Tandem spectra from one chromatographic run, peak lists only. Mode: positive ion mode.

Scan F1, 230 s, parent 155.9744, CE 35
114.0916   100.00
115.0948   25.22
74.0480   24.72
134.1209   23.68
75.9385   22.35
50.9913   21.50
58.0109   20.06

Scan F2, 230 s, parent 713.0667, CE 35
112.8961   100.00
617.2004   79.10
319.2008   74.27
162.8115   74.17
127.0522   68.85
368.9101   68.51
238.0026   63.77
79.1035   63.53
193.0025   63.48
406.1424   62.50
260.2904   60.45
259.8358   57.76

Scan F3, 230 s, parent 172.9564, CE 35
86.0967   100.00
102.0549   68.51
156.1030   40.41
112.8552   38.77
168.1378   38.38
92.0382   36.08
68.0453   34.79
136.0443   34.67
162.8136   34.20
133.8776   33.98

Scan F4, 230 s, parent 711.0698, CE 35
412.7766   100.00
257.9112   92.48
378.7743   85.64
146.1166   79.10
409.0094   76.27
617.1659   75.49
355.1049   71.63
69.9515   69.58

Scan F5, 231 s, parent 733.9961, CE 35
108.9933   100.00
305.9775   67.53
358.9807   56.45
91.9666   48.63
199.9702   44.29
149.9914   42.19
197.9728   41.77
307.9763   37.52
149.9986   34.96
112.8960   33.33
149.9838   33.13
360.9772   30.42
302.1965   28.86
150.0068   28.15
149.9694   25.66
328.7105   25.63
150.0141   24.78
237.0224   23.79

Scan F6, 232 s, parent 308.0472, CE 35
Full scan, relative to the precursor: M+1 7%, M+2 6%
57.0337   100.00
59.0494   24.89
180.6799   23.99
62.8014   23.66
78.4280   23.44
97.4433   22.50
76.6632   22.38
79.3529   21.53
64.3695   21.47
86.5563   21.46
100.0608   21.44
93.2252   21.08
83.6749   20.80

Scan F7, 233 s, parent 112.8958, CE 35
112.8962   100.00
71.9343   57.21
65.0738   47.94
60.8992   43.89

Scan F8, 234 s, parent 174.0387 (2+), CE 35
100.0760   100.00
174.0392   75.34
86.0969   35.60
81.6522   31.47
75.3743   28.54
191.2713   26.32
88.2781   25.95
241.0567   25.93
91.3122   25.27
273.0444   24.29
55.2235   23.74

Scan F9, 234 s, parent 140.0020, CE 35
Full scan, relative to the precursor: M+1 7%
78.2063   100.00
115.4510   98.29
79.9193   92.43
121.0214   90.19
76.7667   83.74
52.7800   76.12
51.1594   74.46

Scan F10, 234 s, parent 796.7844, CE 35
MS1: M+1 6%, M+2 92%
262.7590   100.00
260.7618   62.84
368.7658   28.93
423.7678   28.93
264.7566   27.05
421.7693   20.45
370.7623   12.50
315.7625   11.47
313.7650   11.18
317.7606   11.04
112.8961   9.88
425.7650   8.12
635.1053   7.38
667.8979   7.27
419.7714   7.14
309.8448   6.91
741.1727   6.54
136.0869   6.51

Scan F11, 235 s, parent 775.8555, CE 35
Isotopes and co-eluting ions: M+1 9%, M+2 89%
186.8288   100.00
241.8295   81.01
188.8263   55.62
347.8365   50.93
239.8325   49.76
402.8371   46.04
400.8399   41.11
349.8335   27.20
243.8267   22.19
294.8332   22.02
292.8355   18.03
345.8399   14.88
190.8239   13.88
86.0080   13.02
398.8439   12.99
669.7523   12.08
457.0786   12.01
712.1222   11.68

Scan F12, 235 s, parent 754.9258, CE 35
129.9229   100.00
112.8962   95.70
220.9000   64.01
326.9065   55.18
218.9030   48.02
381.9077   44.53
131.9200   38.99
379.9116   38.96
328.9045   33.86
273.9032   25.63
324.9109   24.15
372.6853   23.08
489.8442   20.24
383.9040   18.79
536.4293   18.40
407.9777   18.29
123.1575   18.16
178.2072   17.37

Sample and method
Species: Vibrio cholerae
Instrument: Thermo Fusion Orbitrap
Study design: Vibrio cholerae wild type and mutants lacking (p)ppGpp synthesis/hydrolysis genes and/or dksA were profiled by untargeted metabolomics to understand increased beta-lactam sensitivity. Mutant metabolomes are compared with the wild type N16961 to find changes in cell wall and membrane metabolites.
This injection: strain: N16961 background; method: hilic pos; material: bacterial cells; factor: mutanat; sample source: Bacterial origin
Study: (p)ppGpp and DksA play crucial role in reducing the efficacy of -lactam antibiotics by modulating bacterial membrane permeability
